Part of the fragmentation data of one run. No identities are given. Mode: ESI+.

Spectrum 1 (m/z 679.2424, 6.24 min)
227.124 | 204
335.212 | 257
337.099 | 5039
337.230 | 209
338.104 | 1245
363.176 | 214
363.214 | 240
365.131 | 10000
365.223 | 242
366.134 | 2104
367.134 | 421
367.238 | 233
391.078 | 219
677.432 | 380

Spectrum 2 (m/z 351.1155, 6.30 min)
119.050 | 568
151.111 | 470
165.125 | 513
275.151 | 1026
349.193 | 709
351.116 | 10000

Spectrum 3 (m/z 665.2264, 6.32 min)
337.100 | 5273
337.234 | 225
338.104 | 861
351.115 | 10000
352.118 | 2156
353.121 | 278
391.147 | 709
407.050 | 222

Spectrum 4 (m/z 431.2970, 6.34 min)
99.019 | 540
109.102 | 448
112.027 | 10000
121.031 | 2693
131.000 | 1566
133.062 | 446
149.010 | 2759
167.019 | 1895
203.109 | 5625
223.046 | 6787
257.139 | 723
275.149 | 3274
293.158 | 1098
294.191 | 2964
294.693 | 1282
331.174 | 2258
349.186 | 2578
350.187 | 538

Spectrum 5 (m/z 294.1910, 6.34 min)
93.019 | 1851
95.048 | 1140
95.084 | 627
99.020 | 808
112.026 | 4917
112.990 | 566
119.085 | 516
121.032 | 1295
130.999 | 6460
149.009 | 9082
151.111 | 545
167.020 | 5322
223.046 | 3835
239.128 | 1266
257.139 | 2781
258.143 | 552
275.149 | 10000
276.152 | 1151

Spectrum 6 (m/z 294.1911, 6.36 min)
81.069 | 593
93.019 | 2396
95.049 | 1492
99.019 | 1109
105.071 | 818
109.099 | 899
112.027 | 6011
112.988 | 945
121.032 | 1109
130.999 | 6484
133.098 | 848
149.009 | 9199
167.020 | 4460
223.045 | 3899
239.130 | 828
257.139 | 1998
275.147 | 10000
276.154 | 1788

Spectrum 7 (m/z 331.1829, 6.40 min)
105.032 | 2893
106.032 | 226
119.048 | 783
149.057 | 10000
150.060 | 923
163.073 | 1141
275.146 | 231
331.186 | 359

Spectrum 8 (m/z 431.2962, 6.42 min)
112.026 | 5498
121.031 | 1251
130.999 | 3672
149.010 | 5757
167.019 | 2974
203.108 | 8628
212.112 | 2023
223.045 | 8101
239.127 | 1433
257.138 | 2416
257.208 | 1296
275.148 | 10000
276.151 | 1276
293.159 | 2351
294.190 | 9712
294.693 | 3962
331.174 | 7007
349.184 | 6987

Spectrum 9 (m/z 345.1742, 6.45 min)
77.038 | 440
105.032 | 10000
106.033 | 731
107.084 | 590
163.072 | 7007
164.078 | 638
215.042 | 818
233.050 | 1055
289.112 | 3845
345.172 | 4998

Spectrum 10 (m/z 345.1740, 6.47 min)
95.085 | 413
105.032 | 10000
106.036 | 496
135.042 | 413
149.007 | 491
163.073 | 7583
164.074 | 825
215.037 | 402
233.049 | 919
275.148 | 439
289.113 | 1990
345.174 | 5469

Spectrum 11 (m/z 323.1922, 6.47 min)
105.033 | 239
109.002 | 1063
136.997 | 10000
138.000 | 222
155.008 | 1240
156.986 | 210
167.081 | 269
179.083 | 215
195.076 | 402
211.070 | 516
223.070 | 517
251.065 | 265

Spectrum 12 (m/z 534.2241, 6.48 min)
105.031 | 710
113.059 | 778
125.094 | 364
149.056 | 10000
150.059 | 1146
163.110 | 250
171.095 | 245
177.091 | 250
189.108 | 260
193.083 | 832
227.125 | 428
261.103 | 414
337.094 | 260
347.107 | 295
417.148 | 245
531.289 | 297
531.357 | 941
532.354 | 277

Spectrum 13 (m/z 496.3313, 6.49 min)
86.096 | 538
104.105 | 2600
124.997 | 586
184.070 | 10000
185.072 | 568
258.105 | 328
313.267 | 513
478.320 | 374
496.330 | 1680

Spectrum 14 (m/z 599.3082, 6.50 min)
95.084 | 228
98.983 | 477
135.114 | 265
155.007 | 1271
173.018 | 411
247.235 | 214
261.034 | 261
265.247 | 410
317.058 | 231
335.068 | 278
339.284 | 10000
340.286 | 2057
341.291 | 222

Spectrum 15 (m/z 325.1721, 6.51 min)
98.982 | 4246
105.031 | 429
110.980 | 2634
135.110 | 333
136.997 | 2732
138.976 | 8486
145.098 | 368
149.059 | 368
155.009 | 621
156.987 | 10000
179.003 | 473
195.077 | 346
197.004 | 569
213.048 | 871
215.019 | 604

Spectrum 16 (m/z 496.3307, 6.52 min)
86.095 | 432
104.105 | 2673
124.997 | 817
184.070 | 10000
185.073 | 627
258.103 | 319
313.269 | 504
478.319 | 541
496.330 | 1565

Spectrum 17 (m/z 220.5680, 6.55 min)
77.038 | 818
95.049 | 1493
105.032 | 7061
106.037 | 397
150.982 | 2098
160.988 | 1841
168.992 | 793
178.998 | 4722
197.009 | 4956
198.010 | 436
215.019 | 10000
216.021 | 868

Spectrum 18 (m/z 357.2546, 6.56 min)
105.031 | 8975
106.035 | 223
163.072 | 10000
164.075 | 450
357.254 | 5264

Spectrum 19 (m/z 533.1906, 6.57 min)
105.032 | 10000
106.035 | 975
163.072 | 7695
164.075 | 1135
178.998 | 384
197.008 | 828
215.018 | 1451
341.060 | 363
359.074 | 621
362.120 | 7598
363.124 | 817
399.104 | 1046
400.107 | 350
503.127 | 9673
504.131 | 3035
505.131 | 706
521.137 | 1266
522.140 | 365

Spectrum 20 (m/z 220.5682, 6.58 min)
56.965 | 391
77.038 | 787
95.048 | 1163
105.032 | 6611
106.034 | 637
116.998 | 552
117.073 | 416
150.981 | 2136
151.985 | 436
160.990 | 727
168.991 | 928
178.997 | 3867
197.009 | 6436
198.013 | 662
215.018 | 10000
216.024 | 697

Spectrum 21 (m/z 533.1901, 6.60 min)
105.032 | 9448
106.035 | 1049
125.094 | 446
163.072 | 8774
164.076 | 850
197.007 | 858
215.018 | 1375
227.123 | 484
359.074 | 406
362.120 | 8257
363.123 | 897
399.105 | 778
503.127 | 10000
504.131 | 3210
505.133 | 601
521.137 | 1198
522.142 | 437
531.342 | 883

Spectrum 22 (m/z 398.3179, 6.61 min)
85.027 | 10000
86.031 | 445
93.068 | 348
105.030 | 879
107.082 | 363
109.100 | 410
119.082 | 543
135.113 | 367
144.099 | 1305
177.159 | 441
215.023 | 406
219.205 | 422
237.214 | 652
311.179 | 426
329.195 | 684
339.247 | 1129
380.305 | 383
398.319 | 7207

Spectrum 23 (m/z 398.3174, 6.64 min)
81.068 | 430
85.027 | 10000
95.086 | 495
135.113 | 794
144.100 | 1862
149.057 | 920
163.070 | 425
178.999 | 373
197.007 | 382
215.017 | 720
237.214 | 837
245.064 | 412
339.248 | 1766
398.318 | 8564

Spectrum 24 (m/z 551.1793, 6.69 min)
105.031 | 1098
149.056 | 10000
150.060 | 1039
163.072 | 282
193.082 | 717

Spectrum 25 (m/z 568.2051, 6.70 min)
105.031 | 1228
149.056 | 10000
150.060 | 1083
163.071 | 206
193.082 | 1298
233.071 | 201
381.090 | 279

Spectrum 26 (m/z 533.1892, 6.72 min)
105.031 | 8745
106.034 | 684
149.056 | 694
163.072 | 10000
164.075 | 1185
197.008 | 845
215.017 | 1287
301.103 | 3013
362.119 | 8013
363.122 | 950
381.092 | 1340
399.102 | 4568
400.105 | 1039
503.126 | 7715
504.130 | 2380
505.132 | 538
521.136 | 3008
522.139 | 952

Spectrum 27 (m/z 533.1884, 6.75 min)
105.031 | 9150
106.035 | 788
149.056 | 1115
163.071 | 10000
164.075 | 1190
178.997 | 497
197.007 | 770
215.017 | 1371
301.102 | 2678
362.119 | 6943
363.122 | 787
381.092 | 1312
399.102 | 4985
400.105 | 1045
503.126 | 7627
504.129 | 2288
521.135 | 2671
522.139 | 734

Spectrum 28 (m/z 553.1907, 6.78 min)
105.031 | 482
106.048 | 683
149.055 | 759
163.071 | 685
164.075 | 135
189.106 | 131
227.122 | 117
233.071 | 145
293.205 | 112
333.086 | 2493
334.090 | 409
335.090 | 128
363.120 | 116
388.294 | 249
431.156 | 1572
432.158 | 284
503.123 | 199
553.192 | 10000

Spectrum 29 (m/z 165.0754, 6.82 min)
77.037 | 2527
78.040 | 216
95.046 | 3079
96.050 | 440
105.032 | 10000
106.035 | 1567

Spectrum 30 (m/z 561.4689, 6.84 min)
89.057 | 1089
95.083 | 669
102.066 | 649
109.099 | 646
121.060 | 1143
124.077 | 562
133.082 | 1794
177.108 | 646
247.197 | 720
307.254 | 923
321.264 | 660
405.360 | 657
419.375 | 869
449.349 | 648
463.367 | 665
543.458 | 1069
559.360 | 985
561.470 | 10000

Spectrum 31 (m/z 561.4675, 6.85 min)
89.057 | 1130
95.082 | 637
102.065 | 587
121.061 | 1488
124.076 | 482
133.081 | 1556
177.105 | 939
247.196 | 720
293.237 | 624
307.252 | 1104
321.267 | 646
405.358 | 640
407.189 | 671
419.374 | 897
463.360 | 822
543.460 | 1047
559.363 | 616
561.468 | 10000

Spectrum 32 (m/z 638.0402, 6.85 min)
89.057 | 4983
121.060 | 2773
124.076 | 2211
133.081 | 10000
144.072 | 4119
165.084 | 1437
166.085 | 2891
177.105 | 4836
188.098 | 1448
221.130 | 1284
247.196 | 5288
291.221 | 3193
337.193 | 5337
355.205 | 2764
365.124 | 1300
407.190 | 2952
451.213 | 3240
495.239 | 2084

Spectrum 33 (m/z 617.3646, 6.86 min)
89.057 | 6797
102.064 | 2318
121.060 | 3987
124.076 | 2319
133.081 | 10000
144.072 | 1942
147.075 | 1532
165.085 | 1787
166.085 | 1411
177.105 | 4590
247.197 | 4504
291.222 | 2842
407.191 | 2798
451.213 | 2761
477.972 | 1498
495.239 | 1707
539.985 | 4387
557.999 | 1505

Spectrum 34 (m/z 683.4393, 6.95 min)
89.063 | 846
102.071 | 232
121.068 | 483
124.084 | 252
133.090 | 1331
144.081 | 262
147.085 | 267
165.095 | 251
166.095 | 215
177.117 | 629
247.212 | 811
291.240 | 540
407.215 | 228
451.243 | 268
680.421 | 1026
680.923 | 759
681.424 | 430
683.430 | 10000

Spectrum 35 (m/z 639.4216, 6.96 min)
89.063 | 5528
102.071 | 1879
121.068 | 4787
124.084 | 2369
133.090 | 10000
144.081 | 1821
147.084 | 2062
165.096 | 2400
166.095 | 1759
177.117 | 4706
247.213 | 6733
291.240 | 4025
407.214 | 1457
451.243 | 1732
495.270 | 1445
636.393 | 9880
636.895 | 7113
637.395 | 3665

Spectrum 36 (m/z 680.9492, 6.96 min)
89.063 | 5898
102.071 | 1807
121.068 | 2947
124.084 | 1927
133.090 | 10000
144.081 | 2108
147.085 | 1804
165.095 | 1874
166.095 | 2426
177.117 | 4709
188.109 | 1304
247.212 | 6509
291.240 | 4551
337.113 | 2350
365.146 | 5801
407.216 | 1860
451.242 | 1823
495.270 | 1495

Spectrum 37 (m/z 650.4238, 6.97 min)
89.063 | 6984
121.068 | 3995
133.090 | 10000
144.081 | 2919
147.084 | 2462
165.095 | 2473
166.095 | 2432
177.117 | 5451
221.144 | 1762
247.212 | 8084
248.215 | 1972
291.240 | 6078
337.114 | 7935
338.116 | 1693
407.215 | 3981
451.242 | 4351
495.269 | 3614
647.390 | 1543

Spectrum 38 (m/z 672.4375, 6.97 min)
89.063 | 7114
121.068 | 2976
131.074 | 1334
133.090 | 10000
144.081 | 2578
147.085 | 2145
165.096 | 2357
166.095 | 2224
177.117 | 5625
221.144 | 1334
247.213 | 6562
291.240 | 5586
363.186 | 1545
407.215 | 3411
451.243 | 3899
495.272 | 2491
647.386 | 1376
669.403 | 1857

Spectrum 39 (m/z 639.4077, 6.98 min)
89.063 | 786
102.070 | 188
121.068 | 514
124.084 | 205
133.090 | 1140
144.081 | 307
147.085 | 219
165.095 | 204
166.095 | 211
177.117 | 526
247.212 | 766
291.240 | 416
407.216 | 247
451.242 | 278
636.394 | 1175
636.896 | 779
637.396 | 374
639.403 | 10000

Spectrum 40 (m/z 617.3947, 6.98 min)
89.063 | 549
121.068 | 502
124.084 | 214
133.090 | 942
144.080 | 206
147.084 | 223
165.095 | 252
177.117 | 430
247.213 | 694
291.240 | 363
407.215 | 195
451.243 | 194
495.271 | 166
540.019 | 317
614.380 | 1204
614.881 | 791
615.382 | 412
617.389 | 10000

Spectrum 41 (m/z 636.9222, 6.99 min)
89.062 | 5662
102.070 | 1380
121.068 | 3787
124.085 | 1593
133.090 | 10000
144.081 | 2615
147.085 | 2097
165.096 | 2234
166.095 | 2246
177.117 | 5667
221.145 | 1435
247.213 | 7097
291.239 | 4372
337.115 | 2088
407.215 | 2349
451.242 | 2516
495.269 | 1604
633.436 | 1348

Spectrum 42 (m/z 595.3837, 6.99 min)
89.063 | 5015
102.070 | 1362
121.068 | 4163
124.084 | 1372
133.090 | 7686
144.081 | 1660
147.084 | 1630
165.095 | 1678
166.095 | 1283
177.117 | 3564
247.213 | 4707
291.241 | 2393
407.215 | 1790
451.243 | 1904
495.271 | 1422
592.365 | 10000
592.868 | 6494
593.370 | 3674

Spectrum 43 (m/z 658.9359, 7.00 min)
89.063 | 5322
102.071 | 1186
121.068 | 3428
124.085 | 1274
133.090 | 10000
144.081 | 2532
147.085 | 1654
149.101 | 1597
165.096 | 1766
166.095 | 2483
177.117 | 4512
221.145 | 1231
247.212 | 6338
291.241 | 4148
365.146 | 6206
407.214 | 1693
451.243 | 2498
495.271 | 1453

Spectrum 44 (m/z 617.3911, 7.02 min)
89.063 | 495
121.068 | 471
133.089 | 869
144.080 | 346
147.084 | 215
165.095 | 211
177.117 | 412
247.212 | 533
291.240 | 331
319.233 | 1279
320.237 | 261
451.243 | 288
495.270 | 212
540.020 | 481
614.380 | 1190
614.880 | 726
615.381 | 435
617.388 | 10000

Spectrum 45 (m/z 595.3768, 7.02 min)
89.062 | 608
121.068 | 607
124.084 | 171
133.089 | 844
144.081 | 246
147.085 | 204
149.101 | 157
166.095 | 209
177.117 | 449
247.213 | 508
291.240 | 308
407.213 | 237
451.243 | 244
495.269 | 183
592.364 | 1034
592.867 | 725
593.368 | 452
595.374 | 10000

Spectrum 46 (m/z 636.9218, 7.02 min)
89.062 | 5684
121.068 | 3088
133.090 | 10000
144.081 | 2993
147.084 | 1831
149.099 | 1920
165.096 | 1860
166.095 | 2428
177.117 | 4250
247.212 | 5508
291.240 | 4031
337.114 | 6221
338.117 | 2329
407.214 | 1935
451.243 | 2542
495.271 | 1617
633.432 | 2832
634.439 | 1774

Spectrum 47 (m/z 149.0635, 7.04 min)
77.041 | 1906
95.053 | 2059
105.037 | 10000
106.039 | 1287
149.065 | 1326

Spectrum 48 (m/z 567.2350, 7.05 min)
89.063 | 287
121.068 | 241
133.090 | 603
144.082 | 151
177.118 | 320
233.085 | 256
247.212 | 177
347.119 | 2120
348.122 | 476
407.212 | 231
445.195 | 1455
446.200 | 413
451.243 | 176
495.266 | 151
563.878 | 423
564.377 | 164
565.350 | 176
567.236 | 10000

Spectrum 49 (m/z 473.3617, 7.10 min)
112.031 | 4211
121.036 | 1334
131.005 | 562
149.016 | 995
167.026 | 579
174.076 | 576
217.133 | 3247
223.055 | 2654
285.179 | 511
303.192 | 1892
304.193 | 303
322.235 | 2205
322.736 | 546
353.208 | 327
359.221 | 1190
371.221 | 419
377.231 | 894
473.357 | 10000

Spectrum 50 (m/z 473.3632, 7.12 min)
112.032 | 2056
121.037 | 564
131.005 | 331
133.090 | 351
149.016 | 589
167.027 | 292
174.078 | 302
217.134 | 1523
223.056 | 1439
285.181 | 244
303.192 | 1024
322.237 | 961
322.739 | 414
359.220 | 566
371.222 | 246
377.232 | 525
427.335 | 232
473.359 | 10000

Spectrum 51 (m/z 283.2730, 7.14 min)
69.074 | 4617
79.058 | 3252
81.073 | 4897
83.089 | 6895
93.074 | 6484
95.089 | 8057
97.068 | 5010
97.105 | 6406
107.089 | 7979
109.105 | 4072
111.084 | 3000
121.105 | 7891
125.100 | 3149
135.122 | 10000
139.116 | 3613
149.137 | 7627
163.154 | 3752
177.170 | 2499

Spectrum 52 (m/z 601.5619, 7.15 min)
135.121 | 929
139.117 | 1126
149.137 | 1114
153.133 | 1243
163.154 | 967
167.149 | 1095
171.144 | 778
177.170 | 854
181.165 | 956
185.160 | 748
195.181 | 870
199.176 | 781
247.251 | 4124
248.254 | 776
265.262 | 7231
266.265 | 1527
283.273 | 10000
284.277 | 1943

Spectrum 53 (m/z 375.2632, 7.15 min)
105.040 | 846
149.064 | 2419
375.265 | 10000

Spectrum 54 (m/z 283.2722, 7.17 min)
69.074 | 3918
79.057 | 3135
81.073 | 4753
83.089 | 8203
93.073 | 6694
95.089 | 8057
97.068 | 5493
97.104 | 6416
107.089 | 8364
109.105 | 5195
111.084 | 3340
121.105 | 9575
125.100 | 3079
135.121 | 10000
139.116 | 3743
149.137 | 6826
153.132 | 2512
163.153 | 3882

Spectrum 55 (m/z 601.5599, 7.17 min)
125.100 | 802
135.121 | 1000
139.116 | 1230
149.137 | 1331
153.132 | 1379
163.154 | 1022
167.148 | 1082
177.169 | 856
181.164 | 1033
195.180 | 852
233.085 | 1313
247.250 | 4351
248.253 | 829
265.261 | 7505
266.264 | 1567
283.272 | 10000
284.276 | 1985
381.106 | 1626

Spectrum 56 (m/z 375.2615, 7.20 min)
110.962 | 336
117.072 | 502
121.108 | 340
131.090 | 480
133.105 | 410
147.121 | 458
149.063 | 2927
159.121 | 419
375.261 | 10000

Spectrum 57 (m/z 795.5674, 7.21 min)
133.090 | 97
177.117 | 59
196.118 | 58
322.237 | 172
347.245 | 661
347.747 | 185
493.260 | 64
792.617 | 66
793.554 | 111
795.568 | 10000

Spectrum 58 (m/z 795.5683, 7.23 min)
133.091 | 76
347.244 | 114
793.498 | 62
793.555 | 79
795.569 | 10000

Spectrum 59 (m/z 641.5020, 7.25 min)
71.088 | 635
85.104 | 2046
87.046 | 544
89.063 | 7070
111.120 | 538
113.137 | 596
117.095 | 689
127.152 | 616
131.075 | 540
133.090 | 10000
134.094 | 634
149.064 | 497
163.079 | 729
177.116 | 3545
221.144 | 1455
337.113 | 2363
357.240 | 749
639.414 | 1880

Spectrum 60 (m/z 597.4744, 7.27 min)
71.089 | 717
85.104 | 1489
89.062 | 6406
117.096 | 639
133.090 | 10000
134.093 | 793
144.083 | 555
149.064 | 1063
163.080 | 1365
177.116 | 4011
183.214 | 565
221.143 | 597
233.084 | 2488
341.317 | 865
381.104 | 3145
415.265 | 542
479.180 | 1006
595.395 | 1586

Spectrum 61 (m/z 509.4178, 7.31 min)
71.088 | 912
85.104 | 1802
89.063 | 9849
112.032 | 3069
121.036 | 1316
133.089 | 10000
134.091 | 1094
149.064 | 735
177.116 | 4058
223.055 | 1498
230.141 | 2583
289.169 | 1418
311.200 | 2054
327.210 | 1205
329.206 | 1221
333.197 | 1624
348.251 | 2939
507.341 | 1809

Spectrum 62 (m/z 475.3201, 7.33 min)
89.063 | 572
133.090 | 646
177.116 | 300
472.310 | 1537
472.813 | 1235
473.357 | 10000
475.319 | 3875

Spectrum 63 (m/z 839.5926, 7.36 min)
89.063 | 83
133.090 | 116
177.116 | 74
835.644 | 62
839.593 | 10000

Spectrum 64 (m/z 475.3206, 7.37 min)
89.063 | 924
133.090 | 905
137.003 | 202
177.117 | 278
219.010 | 555
251.087 | 323
277.105 | 289
318.214 | 256
450.301 | 229
472.309 | 2590
472.810 | 1702
473.357 | 10000
473.819 | 217
475.320 | 6465

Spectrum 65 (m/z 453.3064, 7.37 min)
83.089 | 342
89.063 | 1624
102.072 | 298
133.090 | 1346
177.117 | 465
181.041 | 293
207.059 | 502
233.076 | 477
251.089 | 549
277.104 | 728
296.200 | 665
399.320 | 558
428.282 | 549
428.776 | 492
450.297 | 7881
450.797 | 5103
451.302 | 1193
453.305 | 10000

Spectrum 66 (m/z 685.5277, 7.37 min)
71.089 | 551
85.104 | 1157
87.048 | 579
89.063 | 5850
113.136 | 831
117.093 | 831
127.151 | 660
133.089 | 10000
134.092 | 605
177.117 | 4624
178.121 | 631
183.215 | 1827
221.143 | 972
271.268 | 649
327.167 | 634
355.196 | 1332
355.291 | 875
369.271 | 773

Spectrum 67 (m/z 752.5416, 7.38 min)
751.538 | 10000
752.541 | 3870

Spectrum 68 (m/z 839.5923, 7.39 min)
89.062 | 83
133.089 | 113
177.116 | 61
348.251 | 699
348.752 | 307
349.251 | 79
501.271 | 79
512.382 | 53
836.641 | 67
839.592 | 10000

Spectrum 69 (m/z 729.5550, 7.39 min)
85.105 | 994
87.047 | 640
89.062 | 5249
113.136 | 645
117.094 | 755
127.150 | 643
133.089 | 10000
134.092 | 646
175.102 | 630
177.117 | 4849
183.216 | 1262
221.144 | 1295
227.242 | 767
271.270 | 807
311.199 | 682
315.299 | 609
329.206 | 784
367.223 | 648

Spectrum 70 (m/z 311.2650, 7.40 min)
81.073 | 649
93.073 | 488
95.088 | 740
105.036 | 5010
135.117 | 509
149.064 | 10000
155.110 | 445
169.128 | 520
183.143 | 424
311.266 | 2761

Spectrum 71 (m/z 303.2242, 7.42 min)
71.015 | 2542
89.026 | 10000
99.011 | 722
117.022 | 221
145.089 | 2272
146.091 | 296

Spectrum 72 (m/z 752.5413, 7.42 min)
751.538 | 10000
752.541 | 3831

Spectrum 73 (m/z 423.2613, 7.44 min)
134.987 | 951
152.998 | 3787
162.983 | 3079
180.994 | 10000
181.997 | 425
199.005 | 1516
237.058 | 479

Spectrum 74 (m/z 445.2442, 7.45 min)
179.072 | 730
259.040 | 555
315.105 | 791
333.116 | 493
371.169 | 201
389.180 | 1135
443.346 | 10000
445.244 | 2639

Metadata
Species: Homo sapiens
Mass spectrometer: maXis
Preparation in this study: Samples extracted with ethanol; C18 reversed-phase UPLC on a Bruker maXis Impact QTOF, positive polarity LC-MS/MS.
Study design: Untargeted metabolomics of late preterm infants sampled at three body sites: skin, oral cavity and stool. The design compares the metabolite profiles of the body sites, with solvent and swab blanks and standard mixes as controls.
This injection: material: feces; method: C18 RP-UPLC maXis Impact positive mode; clinical group: healthy late preterm infant
Accession: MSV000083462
